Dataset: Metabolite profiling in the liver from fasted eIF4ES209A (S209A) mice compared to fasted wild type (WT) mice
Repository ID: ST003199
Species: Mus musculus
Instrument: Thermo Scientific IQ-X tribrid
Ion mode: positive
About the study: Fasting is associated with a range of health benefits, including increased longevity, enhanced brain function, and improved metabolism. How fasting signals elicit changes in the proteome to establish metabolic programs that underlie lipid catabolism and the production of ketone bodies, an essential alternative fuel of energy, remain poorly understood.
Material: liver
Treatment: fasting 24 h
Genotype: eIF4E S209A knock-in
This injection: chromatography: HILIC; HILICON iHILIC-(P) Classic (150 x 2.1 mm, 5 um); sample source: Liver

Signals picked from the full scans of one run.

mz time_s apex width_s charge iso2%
244.264 162 4.1e4 14 - -
523.359 162 3.9e4 20 - -
97.076 162 3.9e4 18 - -
165.066 162 3.7e4 9 - -
209.102 163 1.5e5 9 - -
391.209 163 1.1e5 11 - -
213.124 163 9.7e4 12 - -
219.124 163 8.8e4 9 - -
302.150 163 8.0e4 19 - -
232.130 163 7.3e4 11 - -
259.129 163 6.9e4 14 - -
528.258 163 5.7e4 9 - -
126.091 163 5.7e4 20 - -
182.092 163 4.3e4 11 - -
247.129 163 4.2e4 15 - -
374.255 163 4.0e4 18 - -
358.150 165 1.3e5 14 - -
118.086 165 7.2e4 20 - -
128.082 165 4.5e4 17 - -
274.140 167 3.3e5 11 1 -
217.118 167 1.9e5 12 1 -
252.109 167 1.7e5 11 - -
316.212 167 1.4e5 18 1 -
357.214 167 1.3e5 18 1 -
185.092 167 1.1e5 11 - -
256.130 167 5.1e4 12 - -
218.114 167 4.1e4 8 - -
326.379 167 4.1e4 12 - -
141.004 167 3.6e4 6 - -
226.144 168 1.4e5 17 1 -
193.109 168 1.3e5 11 - -
210.043 168 6.9e4 9 - -
523.226 168 4.7e4 6 - -
232.118 170 4.6e5 12 1 -
170.081 170 2.7e5 11 - -
148.043 170 1.5e5 11 - -
438.359 170 9.5e4 14 1 -
254.100 170 7.3e4 9 - -
212.105 170 7.0e4 14 - -
312.015 170 6.6e4 9 - -
203.103 170 6.1e4 11 - -
353.043 170 6.0e4 9 - -
140.082 170 5.3e4 12 - -
440.374 170 5.0e4 14 - -
151.087 170 3.9e4 52 - -
266.088 170 3.8e4 9 - -
613.283 171 5.0e5 17 1 10
250.078 171 3.9e5 12 - -
250.081 171 3.0e5 14 - -
311.161 171 2.1e5 12 1 -
269.161 171 1.3e5 17 - -
233.096 171 1.3e5 11 - -
220.133 171 9.4e4 11 - -
443.172 171 8.6e4 11 - -
223.108 171 7.1e4 14 - -
250.069 171 6.7e4 14 - -
412.210 171 4.3e4 31 - -
97.029 171 4.2e4 8 - -
218.139 171 3.9e4 72 - -
275.160 171 3.7e4 19 - -
237.135 171 3.6e4 9 - -
355.041 171 3.6e4 6 - -
149.082 173 3.7e5 9 - -
297.145 173 1.1e5 14 - -
158.081 173 1.1e5 16 - -
425.193 173 7.1e4 19 - -
212.086 173 6.4e4 29 - -
337.161 173 5.7e4 12 - -
412.343 173 5.4e4 12 - -
480.279 173 5.2e4 28 - -
151.062 174 9.5e4 9 - -
74.060 174 9.5e4 12 - -
498.289 174 5.5e4 19 - -
381.188 174 5.2e4 11 - -
555.199 174 4.4e4 8 - -
242.114 174 4.3e4 19 - -
306.112 176 4.6e5 14 1 4
430.405 176 1.6e5 26 1 -
250.155 176 1.3e5 19 - -
182.048 176 1.1e5 15 - -
258.170 176 1.0e5 19 - -
245.059 176 9.2e4 25 - -
428.390 176 6.2e4 23 1 -
272.161 176 4.6e4 19 - -
133.061 177 4.1e5 12 - -
457.219 177 1.1e5 19 1 -
290.143 177 8.6e4 29 - -
156.102 177 7.3e4 12 - -
365.193 177 6.0e4 26 - -
318.210 177 5.4e4 20 - -
174.113 177 5.0e4 11 - -
243.113 177 3.6e4 16 - -
132.066 179 3.1e5 12 - -
226.083 179 1.7e5 14 - -
286.140 179 1.5e5 14 1 -
304.151 179 1.4e5 12 - -
328.094 179 1.1e5 14 - -
344.068 179 6.0e4 14 - -
191.103 179 4.3e4 12 - -
327.122 179 3.7e4 14 - -
298.347 179 3.7e4 17 - -
88.022 180 5.6e5 11 - -
245.114 180 1.8e5 15 1 -
215.103 180 1.6e5 17 - -
288.106 180 8.2e4 9 - -
255.098 180 7.4e4 14 - -
157.170 180 5.6e4 61 - -
248.113 180 4.9e4 11 - -
410.327 180 4.5e4 12 - -
294.170 180 3.8e4 14 - -
142.086 182 4.8e5 9 1 -
368.353 182 2.5e5 17 1 -
100.076 182 2.2e5 15 - -
212.091 182 2.0e5 21 - -
160.097 182 1.7e5 21 - -
210.135 182 1.0e5 12 - -
224.059 182 7.4e4 14 - -
134.081 184 3.4e5 9 - -
113.071 184 1.6e5 11 - -
253.119 184 7.0e4 17 - -
216.135 184 4.6e4 11 - -
145.097 184 4.4e4 9 - -
191.049 187 9.3e4 14 - -
112.076 187 8.6e4 21 - -
144.138 187 4.6e4 12 - -
254.118 188 2.2e5 13 1 10
199.108 188 2.1e5 17 1 -
143.118 188 2.0e5 13 - -
366.338 188 1.6e5 18 1 -
216.123 188 1.2e5 18 - -
115.075 188 7.4e4 17 - -
279.134 188 7.1e4 42 - -
202.071 188 6.1e4 13 - -
173.100 188 5.9e4 17 - -
384.312 188 4.8e4 18 - -
194.067 188 4.7e4 13 - -
176.038 188 4.4e4 18 - -
155.082 188 3.8e4 20 - -
234.134 190 3.5e5 15 1 -
148.043 190 2.8e5 12 - -
98.071 190 2.0e5 6 - -
395.203 190 9.9e4 18 - -
76.039 190 6.8e4 17 - -
233.077 190 5.5e4 15 - -
103.087 190 4.3e4 14 - -
304.212 191 2.1e5 20 1 -
196.064 191 1.8e5 10 - -
252.109 191 8.1e4 13 - -
168.033 191 7.7e4 10 - -
200.092 191 7.0e4 18 - -
126.022 191 5.7e4 12 - -
198.113 191 4.0e4 59 - -
137.046 193 2.4e5 12 - -
241.706 193 1.9e5 26 - -
342.338 193 1.4e5 18 1 -
332.332 193 1.4e5 16 1 -
316.151 193 8.1e4 30 - -
138.022 193 4.4e4 10 - -
382.296 193 4.3e4 16 - -
274.111 194 6.3e4 22 - -
273.145 194 4.8e4 25 - -
204.087 194 4.7e4 16 - -
626.314 194 4.6e4 32 - -
144.066 195 4.2e5 33 1 -
173.067 195 3.0e5 10 1 -
118.123 195 2.0e5 12 - -
298.140 195 1.4e5 31 - -
130.061 195 8.6e4 12 - -
246.182 195 4.6e4 18 - -
113.035 195 4.2e4 13 - -
182.056 195 4.0e4 17 - -
175.108 197 2.8e5 15 1 -
300.181 197 7.9e4 23 - -
340.322 197 7.8e4 15 - -
286.104 197 7.4e4 12 - -
206.118 197 5.9e4 15 - -
154.061 198 1.4e5 13 - -
416.390 198 3.7e4 35 - -
220.108 200 9.8e4 17 - -
220.106 200 9.6e4 17 - -
338.133 200 4.5e4 21 - -
332.152 201 1.1e5 14 - -
241.094 201 8.6e4 11 - -
290.160 201 6.0e4 22 - -
254.106 201 4.3e4 11 - -
258.280 201 3.7e4 18 - -
284.332 203 4.7e5 20 1 -
239.103 203 4.6e5 12 - -
280.155 203 1.1e5 15 - -
125.096 203 4.8e4 12 - -
81.045 204 2.2e5 109 - -
178.090 204 8.4e4 11 - -
400.343 204 6.5e4 27 - -
426.358 204 6.1e4 11 - -
242.100 208 3.2e5 18 - -
95.060 208 3.0e5 59 - -
151.062 208 1.9e5 12 - -
283.104 208 1.0e5 11 - -
228.232 208 7.0e4 101 - -
360.218 208 7.0e4 14 - -
